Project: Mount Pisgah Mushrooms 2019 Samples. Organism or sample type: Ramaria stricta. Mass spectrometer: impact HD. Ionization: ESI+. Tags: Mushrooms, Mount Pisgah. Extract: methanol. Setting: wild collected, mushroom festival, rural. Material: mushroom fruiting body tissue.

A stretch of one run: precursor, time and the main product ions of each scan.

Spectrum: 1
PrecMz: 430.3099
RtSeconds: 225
mz_array: [70.033, 72.050, 95.057, 105.041, 107.057, 109.072, 116.044, 118.060, 119.063, 123.055, 125.070, 136.037, 139.088, 142.063, 143.068, 144.040, 147.093, 151.089, 155.084, 163.089, 171.097, 173.097, 198.167, 214.160, 229.061, 260.173, 274.168, 277.201, 293.200, 320.174, 369.183, 427.258, 428.225, 428.264, 428.292, 430.308]
intensity_array: [2, 2, 3, 1, 2, 2, 11, 100, 10, 1, 2, 8, 2, 2, 1, 1, 1, 1, 2, 2, 1, 1, 2, 1, 1, 1, 1, 2, 2, 3, 1, 4, 2, 5, 6, 40]

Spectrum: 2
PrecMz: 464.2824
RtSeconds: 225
mz_array: [95.056, 99.053, 109.074, 119.060, 125.070, 128.083, 130.025, 132.078, 136.038, 137.040, 137.073, 139.088, 140.091, 148.040, 151.090, 152.035, 154.052, 155.085, 156.089, 157.079, 173.096, 174.091, 175.093, 177.106, 275.187, 277.202, 293.198, 294.203, 295.212, 369.186, 428.256, 446.270, 447.272, 462.277, 464.281]
intensity_array: [2, 1, 1, 1, 1, 2, 2, 2, 100, 7, 2, 7, 2, 1, 8, 7, 1, 4, 1, 1, 2, 2, 2, 2, 3, 1, 23, 5, 1, 1, 1, 6, 2, 3, 24]

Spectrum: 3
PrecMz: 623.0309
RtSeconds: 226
mz_array: [289.931, 331.944, 333.941, 351.950, 393.963, 413.969, 415.969, 455.983, 457.978, 475.990, 477.985, 478.986, 540.004, 541.010, 558.014, 623.031]
intensity_array: [5, 9, 4, 7, 16, 10, 10, 14, 5, 18, 31, 4, 82, 7, 24, 100]

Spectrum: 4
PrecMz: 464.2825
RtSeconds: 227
mz_array: [86.068, 95.057, 99.052, 105.043, 109.074, 119.059, 121.012, 123.031, 125.070, 130.024, 136.037, 137.039, 137.072, 139.087, 147.056, 151.088, 152.034, 154.052, 155.083, 165.107, 173.074, 173.099, 174.091, 175.094, 189.072, 275.188, 293.198, 294.201, 328.163, 335.209, 410.245, 446.271, 447.293, 461.258, 462.272, 464.284]
intensity_array: [1, 4, 1, 2, 2, 2, 1, 3, 2, 5, 100, 10, 1, 7, 1, 10, 4, 1, 5, 1, 1, 2, 3, 3, 1, 2, 21, 6, 1, 2, 1, 6, 2, 2, 6, 17]

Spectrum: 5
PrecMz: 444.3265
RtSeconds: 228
mz_array: [81.039, 86.066, 87.071, 93.041, 95.056, 97.073, 99.052, 105.041, 107.058, 109.073, 119.060, 121.074, 125.071, 130.062, 132.077, 133.078, 135.092, 136.038, 137.038, 137.072, 139.089, 145.076, 149.109, 151.089, 153.106, 155.085, 157.078, 161.111, 165.106, 171.096, 241.179, 249.206, 277.202, 293.199, 295.213, 426.321]
intensity_array: [3, 100, 6, 4, 6, 3, 3, 3, 5, 4, 4, 3, 5, 3, 67, 6, 3, 88, 4, 6, 3, 5, 3, 7, 3, 5, 4, 4, 3, 4, 3, 4, 18, 7, 7, 3]

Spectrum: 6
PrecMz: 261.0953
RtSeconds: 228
mz_array: [69.038, 81.039, 88.046, 91.026, 93.040, 95.056, 105.043, 109.038, 118.061, 124.992, 127.006, 130.979, 133.078, 135.056, 143.063, 145.077, 147.094, 152.084, 159.095, 161.074, 164.055, 171.002, 173.113, 174.073, 181.035, 184.107, 185.076, 186.083, 195.040, 199.132, 203.052, 214.199, 215.203, 235.097, 244.214, 261.097]
intensity_array: [2, 6, 21, 3, 3, 2, 5, 5, 4, 4, 19, 2, 5, 2, 5, 4, 3, 2, 2, 3, 3, 8, 2, 3, 2, 2, 3, 4, 3, 4, 3, 100, 14, 2, 3, 4]

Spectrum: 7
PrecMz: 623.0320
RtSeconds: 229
mz_array: [277.203, 287.935, 289.931, 295.214, 331.945, 351.950, 353.219, 387.199, 393.964, 395.963, 413.969, 415.966, 455.982, 457.980, 475.989, 477.986, 540.003, 541.005, 558.016, 623.032]
intensity_array: [13, 4, 6, 12, 6, 7, 13, 4, 16, 4, 11, 10, 16, 5, 15, 32, 86, 10, 26, 100]

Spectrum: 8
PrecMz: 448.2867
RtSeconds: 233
mz_array: [105.043, 119.009, 136.037, 137.039, 139.087, 146.057, 151.089, 155.084, 234.169, 277.203, 278.207, 295.214, 296.218, 430.274, 446.275, 448.286]
intensity_array: [1, 1, 100, 8, 1, 1, 1, 1, 1, 8, 2, 19, 5, 3, 2, 15]

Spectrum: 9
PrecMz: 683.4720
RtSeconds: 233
mz_array: [109.073, 147.022, 155.092, 173.113, 206.083, 251.111, 277.201, 293.195, 295.216, 309.127, 333.192, 335.203, 347.175, 349.188, 350.191, 351.146, 351.205, 352.208, 353.149, 353.220, 354.222, 355.176, 357.197, 359.174, 360.189, 364.180, 367.198, 369.188, 383.229, 399.264, 400.258, 531.365, 622.028, 666.389, 681.386, 681.454]
intensity_array: [2, 4, 2, 2, 3, 3, 2, 4, 3, 2, 3, 3, 3, 2, 3, 2, 100, 32, 3, 75, 20, 3, 2, 2, 2, 3, 5, 7, 2, 4, 2, 2, 11, 5, 6, 3]

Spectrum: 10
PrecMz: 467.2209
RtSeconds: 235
mz_array: [81.039, 111.057, 125.074, 132.077, 133.075, 136.037, 137.002, 140.045, 152.033, 155.083, 157.074, 159.096, 171.059, 171.094, 173.074, 181.086, 195.081, 211.092, 221.104, 229.120, 235.114, 277.204, 293.204, 295.217, 297.176, 317.197, 335.209, 336.213, 351.176, 369.187, 448.306, 464.282, 464.330, 465.243, 465.282, 467.223]
intensity_array: [3, 2, 2, 2, 2, 4, 3, 2, 5, 2, 3, 2, 5, 2, 2, 2, 2, 2, 2, 2, 8, 4, 2, 2, 3, 10, 100, 19, 5, 2, 2, 4, 3, 3, 7, 6]

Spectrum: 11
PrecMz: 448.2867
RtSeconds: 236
mz_array: [86.067, 105.042, 109.073, 121.075, 132.077, 136.037, 137.039, 164.085, 198.166, 199.170, 234.169, 235.170, 277.203, 278.205, 295.214, 296.217, 430.275, 448.286]
intensity_array: [2, 5, 1, 1, 1, 100, 6, 1, 2, 1, 9, 1, 6, 2, 15, 3, 2, 12]

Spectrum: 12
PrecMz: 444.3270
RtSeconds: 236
mz_array: [86.066, 95.057, 97.072, 109.073, 119.059, 121.076, 123.056, 130.024, 132.077, 133.078, 135.093, 136.037, 137.039, 137.072, 139.088, 142.099, 147.093, 149.110, 151.090, 158.096, 161.110, 165.106, 198.166, 199.171, 226.163, 244.175, 245.179, 249.207, 254.195, 277.203, 278.204, 287.149, 293.199, 295.214, 326.224, 430.278]
intensity_array: [37, 3, 2, 3, 3, 3, 3, 2, 24, 5, 4, 100, 3, 3, 2, 2, 2, 3, 3, 5, 2, 2, 53, 8, 2, 17, 3, 2, 2, 17, 2, 2, 2, 22, 2, 3]

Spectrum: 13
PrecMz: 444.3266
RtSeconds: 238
mz_array: [86.066, 87.070, 95.056, 99.053, 105.042, 107.058, 109.073, 118.060, 119.058, 123.054, 132.077, 133.079, 136.037, 137.041, 137.073, 139.087, 149.109, 151.089, 155.085, 158.095, 159.095, 161.114, 177.108, 179.122, 198.167, 199.168, 244.176, 254.196, 277.203, 278.203, 288.133, 293.199, 295.213, 326.220, 430.275, 441.276]
intensity_array: [43, 3, 3, 2, 3, 3, 3, 4, 7, 3, 28, 6, 100, 2, 3, 7, 3, 4, 5, 6, 2, 3, 5, 3, 29, 3, 11, 5, 17, 3, 7, 3, 18, 7, 3, 5]

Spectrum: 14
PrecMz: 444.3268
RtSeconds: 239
mz_array: [86.066, 87.071, 95.056, 105.042, 107.058, 109.074, 112.084, 119.059, 121.076, 123.055, 125.072, 132.077, 133.079, 135.093, 136.037, 137.040, 139.087, 149.109, 151.089, 155.085, 158.095, 167.085, 177.107, 198.166, 199.169, 244.175, 254.196, 274.151, 277.203, 288.131, 293.197, 295.214, 326.221, 428.261, 441.278, 442.282]
intensity_array: [37, 2, 2, 2, 3, 4, 2, 2, 2, 2, 2, 34, 4, 3, 100, 5, 2, 2, 3, 3, 4, 2, 3, 24, 3, 6, 2, 6, 8, 2, 3, 7, 3, 3, 3, 2]

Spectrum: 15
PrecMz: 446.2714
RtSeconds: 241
mz_array: [86.066, 95.057, 105.042, 107.058, 109.074, 112.085, 118.060, 119.059, 121.075, 125.069, 132.077, 133.079, 136.037, 137.039, 139.088, 142.100, 155.083, 157.078, 158.096, 164.085, 167.085, 177.106, 198.167, 199.169, 211.118, 244.175, 245.179, 274.153, 277.202, 295.215, 296.222, 414.315, 428.260, 429.261, 444.324, 446.271]
intensity_array: [10, 1, 3, 1, 2, 2, 1, 1, 2, 3, 10, 2, 100, 7, 3, 1, 1, 1, 5, 6, 1, 1, 47, 4, 1, 14, 2, 4, 4, 7, 1, 2, 2, 1, 2, 24]

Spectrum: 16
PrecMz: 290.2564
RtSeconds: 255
mz_array: [74.028, 79.022, 81.039, 88.046, 89.048, 91.026, 93.040, 95.021, 95.056, 105.042, 118.060, 119.063, 122.055, 145.079, 151.089, 163.089, 210.204, 211.044, 224.221, 226.235, 228.216, 229.057, 236.221, 242.233, 243.236, 244.239, 254.233, 272.245, 290.256]
intensity_array: [2, 1, 1, 20, 1, 1, 2, 3, 1, 1, 8, 1, 2, 1, 10, 1, 1, 2, 1, 2, 2, 1, 3, 100, 11, 3, 6, 8, 37]

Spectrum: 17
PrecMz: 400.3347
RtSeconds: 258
mz_array: [71.017, 81.038, 91.025, 93.040, 95.056, 97.074, 99.017, 103.027, 105.042, 107.057, 109.073, 114.101, 119.057, 135.091, 139.089, 163.088, 175.089, 183.081, 185.096, 186.167, 199.116, 201.090, 214.164, 215.109, 216.111, 242.231, 268.212, 323.248, 341.259, 342.263, 349.162, 357.189, 358.198, 398.288, 398.317, 400.334]
intensity_array: [6, 11, 5, 6, 16, 8, 8, 7, 11, 12, 7, 6, 8, 5, 8, 8, 6, 7, 10, 11, 15, 8, 9, 13, 6, 10, 7, 23, 57, 13, 8, 10, 7, 8, 13, 100]

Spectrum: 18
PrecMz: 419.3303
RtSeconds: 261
mz_array: [81.039, 86.067, 95.057, 97.073, 105.041, 107.057, 109.075, 111.053, 121.073, 123.090, 124.015, 127.086, 132.078, 133.078, 135.093, 136.038, 136.999, 141.104, 145.078, 146.019, 162.106, 189.142, 194.063, 211.051, 215.044, 229.059, 235.153, 245.059, 247.076, 325.155, 329.273, 343.172, 347.286, 348.288, 365.294, 389.209]
intensity_array: [19, 76, 42, 11, 20, 27, 13, 13, 13, 15, 10, 11, 100, 14, 17, 68, 15, 12, 12, 12, 21, 11, 11, 11, 12, 27, 15, 12, 11, 25, 18, 26, 52, 18, 22, 11]

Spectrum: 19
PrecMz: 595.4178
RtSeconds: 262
mz_array: [91.026, 148.039, 160.038, 174.056, 178.050, 192.066, 249.135, 251.164, 266.231, 267.152, 283.106, 284.153, 289.128, 290.135, 293.200, 295.214, 299.187, 300.189, 307.178, 309.192, 310.197, 313.166, 333.195, 334.199, 335.207, 339.224, 351.207, 398.281, 434.303, 450.289, 469.305, 470.311, 578.344, 592.354, 593.332, 593.381]
intensity_array: [6, 5, 10, 7, 14, 14, 11, 5, 12, 9, 5, 7, 100, 13, 9, 5, 33, 6, 9, 97, 17, 18, 31, 11, 13, 14, 6, 10, 11, 7, 31, 9, 7, 6, 10, 12]

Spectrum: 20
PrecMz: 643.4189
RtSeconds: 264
mz_array: [109.075, 141.068, 155.085, 212.219, 251.222, 261.207, 275.189, 276.110, 277.202, 279.218, 280.221, 293.199, 295.206, 297.231, 309.193, 311.211, 313.169, 316.271, 317.194, 321.193, 331.179, 333.193, 334.196, 334.285, 335.209, 336.213, 337.223, 345.229, 349.189, 351.205, 355.236, 356.238, 389.212, 640.354, 641.284, 641.353]
intensity_array: [5, 4, 3, 5, 3, 4, 6, 2, 6, 11, 3, 5, 3, 6, 5, 3, 4, 5, 3, 6, 3, 83, 14, 19, 100, 15, 3, 3, 3, 5, 26, 5, 5, 8, 3, 6]

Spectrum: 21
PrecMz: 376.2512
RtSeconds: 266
mz_array: [125.045, 126.030, 191.099, 208.127, 209.111, 210.098, 210.111, 218.111, 219.097, 274.178, 275.162, 276.167, 292.190, 293.175, 294.177, 302.174, 303.178, 343.215, 358.240, 359.245, 376.251]
intensity_array: [3, 2, 1, 4, 17, 2, 2, 8, 3, 1, 10, 1, 26, 15, 2, 31, 5, 1, 3, 1, 100]

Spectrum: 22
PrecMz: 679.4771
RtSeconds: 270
mz_array: [227.021, 245.032, 263.043, 333.193, 335.209, 336.213, 337.217, 349.136, 350.142, 363.285, 364.285, 365.223, 367.148, 367.237, 368.154, 368.241, 369.189, 369.243, 385.159]
intensity_array: [2, 6, 1, 5, 60, 13, 2, 6, 1, 2, 1, 4, 6, 100, 1, 24, 2, 3, 2]

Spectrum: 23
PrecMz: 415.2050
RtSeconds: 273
mz_array: [91.025, 107.058, 108.062, 111.017, 117.043, 119.059, 120.063, 129.029, 133.040, 135.056, 136.059]
intensity_array: [4, 11, 1, 1, 2, 100, 10, 1, 3, 17, 2]

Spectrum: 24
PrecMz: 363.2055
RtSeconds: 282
mz_array: [86.030, 91.025, 95.056, 107.057, 113.072, 119.058, 121.077, 157.080, 159.096, 175.126, 185.116, 195.080, 211.046, 214.163, 229.062, 231.080, 234.163, 247.069, 251.084, 276.153, 276.254, 293.203, 301.189, 307.271, 313.165, 331.177, 332.182, 333.179, 345.192, 346.198, 347.299, 348.249, 361.227, 363.205]
intensity_array: [3, 2, 4, 5, 3, 5, 4, 3, 3, 3, 3, 2, 4, 2, 2, 3, 3, 3, 2, 2, 2, 3, 3, 2, 18, 14, 6, 2, 2, 3, 3, 3, 4, 100]

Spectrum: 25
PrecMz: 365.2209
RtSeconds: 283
mz_array: [95.055, 105.043, 107.058, 109.074, 123.092, 131.061, 143.059, 147.092, 161.112, 171.095, 172.099, 176.122, 185.114, 195.077, 196.084, 215.163, 217.071, 241.176, 257.174, 259.158, 285.175, 301.235, 303.178, 313.164, 315.182, 331.178, 332.178, 333.162, 333.193, 348.245, 349.222, 351.181, 363.142, 363.206, 363.295, 365.219]
intensity_array: [2, 4, 4, 4, 3, 2, 2, 2, 5, 4, 3, 3, 3, 5, 2, 3, 3, 3, 11, 2, 4, 2, 3, 9, 4, 15, 3, 4, 7, 3, 2, 2, 3, 100, 2, 82]

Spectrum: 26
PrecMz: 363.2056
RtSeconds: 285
mz_array: [71.052, 81.039, 105.042, 107.058, 119.058, 121.075, 133.073, 135.092, 137.075, 141.105, 145.078, 147.094, 149.073, 149.110, 231.080, 247.071, 267.154, 308.164, 313.169, 323.159, 331.176, 332.247, 344.240, 347.255, 348.268, 353.198, 361.227, 363.205]
intensity_array: [6, 8, 9, 6, 7, 9, 8, 7, 7, 8, 8, 8, 10, 9, 6, 15, 7, 6, 7, 7, 19, 6, 7, 14, 8, 7, 17, 100]

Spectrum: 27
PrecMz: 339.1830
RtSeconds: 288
mz_array: [81.040, 93.039, 95.057, 97.071, 105.042, 107.057, 109.036, 109.076, 111.018, 111.053, 117.045, 123.053, 125.037, 125.070, 133.075, 135.057, 135.092, 145.077, 147.092, 159.092, 165.107, 168.119, 177.106, 194.098, 222.132, 227.040, 229.059, 291.221, 319.217, 320.210, 321.172, 322.174, 323.180, 337.225, 337.281, 339.181]
intensity_array: [2, 3, 3, 5, 3, 5, 2, 4, 2, 2, 2, 2, 2, 3, 2, 4, 2, 2, 3, 2, 2, 4, 3, 6, 3, 3, 4, 2, 4, 4, 50, 7, 3, 100, 3, 34]

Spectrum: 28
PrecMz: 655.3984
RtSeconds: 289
mz_array: [321.172, 337.225, 338.229, 339.184, 339.231, 340.234, 652.484]
intensity_array: [2, 100, 89, 2, 14, 1, 1]

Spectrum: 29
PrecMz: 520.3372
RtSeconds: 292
mz_array: [86.066, 104.079, 105.082, 124.975, 184.053, 185.057, 258.096, 337.263, 502.326, 503.327, 520.336]
intensity_array: [4, 24, 1, 6, 100, 7, 2, 3, 5, 1, 16]

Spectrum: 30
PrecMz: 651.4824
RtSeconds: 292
mz_array: [333.193, 334.197, 335.209, 336.213, 337.168, 337.225, 338.172, 338.228, 339.233]
intensity_array: [7, 6, 22, 5, 4, 100, 1, 27, 4]

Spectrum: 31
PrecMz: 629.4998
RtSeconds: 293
mz_array: [95.057, 107.057, 109.074, 121.075, 135.093, 139.088, 141.103, 149.109, 155.084, 157.063, 187.092, 188.096, 199.093, 227.127, 233.210, 243.196, 251.222, 261.207, 269.176, 270.180, 277.204, 279.218, 280.223, 293.198, 294.203, 295.210, 297.231, 315.184, 316.188, 317.196, 318.200, 319.212, 333.194, 335.209, 337.226]
intensity_array: [2, 1, 1, 1, 1, 1, 1, 1, 2, 2, 24, 4, 1, 1, 2, 2, 2, 3, 5, 1, 1, 10, 2, 3, 3, 1, 3, 100, 27, 10, 1, 1, 4, 1, 3]

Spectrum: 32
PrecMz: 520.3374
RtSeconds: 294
mz_array: [86.029, 86.066, 104.079, 105.042, 119.059, 121.075, 124.974, 135.092, 147.092, 149.106, 166.042, 184.054, 185.056, 186.059, 187.095, 209.095, 214.126, 258.098, 315.190, 335.207, 337.168, 337.223, 337.263, 338.267, 339.279, 350.209, 353.189, 353.231, 366.288, 371.200, 500.323, 502.323, 517.316, 518.337, 518.405, 520.338]
intensity_array: [2, 5, 17, 3, 2, 3, 6, 3, 2, 2, 3, 100, 8, 3, 3, 7, 2, 2, 3, 10, 2, 5, 7, 3, 7, 3, 3, 6, 3, 2, 2, 4, 2, 4, 4, 15]

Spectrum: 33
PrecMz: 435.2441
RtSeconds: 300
mz_array: [67.022, 79.023, 81.039, 83.055, 91.025, 93.041, 95.057, 97.072, 98.956, 105.043, 107.057, 109.074, 115.049, 119.059, 121.075, 123.091, 133.076, 135.092, 137.108, 146.958, 147.094, 149.109, 151.125, 154.988, 161.111, 163.126, 173.000, 175.128, 221.039, 245.211, 263.223, 264.227, 321.132, 337.263, 338.267, 339.270]
intensity_array: [2, 2, 8, 3, 2, 3, 14, 3, 16, 2, 3, 11, 2, 3, 4, 5, 5, 4, 4, 2, 5, 3, 2, 15, 6, 4, 6, 4, 2, 5, 13, 3, 6, 100, 22, 3]

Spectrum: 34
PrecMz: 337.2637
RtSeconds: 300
mz_array: [67.022, 69.037, 79.023, 81.039, 83.056, 91.025, 93.040, 95.056, 97.072, 105.043, 107.058, 109.074, 110.078, 111.053, 119.059, 121.076, 123.090, 133.041, 133.077, 135.093, 137.107, 147.093, 149.110, 153.106, 161.111, 163.126, 175.126, 177.142, 235.114, 236.118, 255.199, 263.224, 293.285, 335.209, 335.264, 337.264]
intensity_array: [7, 3, 8, 34, 14, 5, 11, 43, 4, 12, 13, 17, 3, 3, 9, 9, 13, 3, 11, 7, 4, 4, 5, 3, 7, 5, 4, 3, 49, 5, 4, 6, 3, 100, 3, 37]

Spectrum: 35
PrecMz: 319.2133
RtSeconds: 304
mz_array: [93.036, 95.057, 105.042, 107.058, 109.038, 109.075, 110.949, 119.062, 121.075, 123.054, 123.091, 124.059, 128.963, 133.075, 135.056, 137.071, 143.064, 145.079, 146.974, 147.094, 149.072, 159.095, 160.989, 161.110, 165.103, 171.096, 179.123, 193.140, 215.127, 265.166, 271.190, 301.206, 303.219, 304.249, 317.166, 319.214]
intensity_array: [5, 7, 5, 8, 4, 7, 8, 9, 7, 58, 4, 6, 8, 4, 21, 11, 8, 5, 6, 5, 13, 14, 4, 6, 4, 5, 100, 5, 6, 48, 9, 9, 4, 6, 18, 28]

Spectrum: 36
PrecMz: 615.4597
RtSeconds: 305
mz_array: [301.202, 302.204, 315.182, 316.188, 317.196, 319.214, 320.217, 321.223, 341.094, 347.211]
intensity_array: [18, 4, 1, 2, 2, 100, 22, 2, 1, 1]

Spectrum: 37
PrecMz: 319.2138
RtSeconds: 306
mz_array: [93.041, 95.057, 105.043, 107.059, 109.037, 109.074, 111.053, 119.059, 121.074, 122.049, 123.055, 124.058, 131.060, 133.076, 135.056, 135.091, 136.064, 137.072, 145.077, 147.057, 147.093, 149.073, 159.094, 161.111, 179.123, 180.125, 187.131, 191.125, 193.141, 205.141, 247.153, 265.166, 266.170, 303.220, 317.168, 319.215]
intensity_array: [3, 4, 1, 2, 9, 3, 1, 2, 2, 1, 48, 3, 1, 3, 9, 1, 2, 4, 2, 2, 2, 3, 3, 2, 100, 5, 1, 1, 4, 3, 3, 25, 3, 3, 2, 5]

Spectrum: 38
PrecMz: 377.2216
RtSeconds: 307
mz_array: [95.057, 109.074, 110.949, 111.054, 137.043, 147.094, 155.083, 165.046, 169.078, 171.095, 195.095, 207.100, 209.114, 223.130, 235.129, 249.148, 279.218, 296.116, 313.166, 314.170, 317.168, 317.217, 319.206, 335.181, 336.179, 337.199, 345.195, 345.243, 346.200, 346.248, 353.190, 354.195, 359.261, 363.252, 375.297, 377.221]
intensity_array: [1, 2, 1, 1, 1, 1, 2, 1, 1, 2, 1, 1, 1, 1, 1, 2, 1, 1, 20, 3, 4, 1, 1, 6, 1, 1, 8, 3, 2, 1, 4, 1, 1, 1, 1, 100]

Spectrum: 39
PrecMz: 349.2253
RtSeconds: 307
mz_array: [105.042, 107.059, 108.044, 119.061, 121.075, 135.091, 154.985, 155.065, 159.100, 163.066, 164.073, 165.078, 167.024, 167.096, 173.115, 177.080, 191.161, 199.045, 199.128, 207.085, 207.131, 209.097, 233.121, 249.141, 267.162, 285.087, 306.267, 332.214, 335.173, 347.209, 347.244, 347.297, 347.404, 349.227]
intensity_array: [1, 2, 1, 1, 1, 1, 1, 1, 1, 2, 6, 1, 1, 1, 1, 2, 1, 1, 1, 1, 1, 6, 1, 2, 1, 1, 1, 1, 1, 3, 2, 68, 1, 100]

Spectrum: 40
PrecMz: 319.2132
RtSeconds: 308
mz_array: [85.033, 91.024, 93.041, 95.019, 95.055, 105.042, 107.058, 109.038, 109.074, 119.059, 121.038, 123.055, 133.079, 135.056, 135.095, 137.034, 147.057, 147.092, 148.061, 151.089, 157.078, 159.099, 162.111, 171.094, 173.110, 177.103, 179.123, 180.124, 189.108, 191.161, 193.141, 197.117, 265.165, 266.170, 317.198, 319.214]
intensity_array: [3, 5, 13, 5, 5, 4, 19, 15, 7, 13, 5, 45, 11, 10, 4, 4, 18, 5, 4, 8, 6, 5, 3, 6, 6, 4, 100, 4, 7, 4, 8, 4, 24, 5, 80, 38]
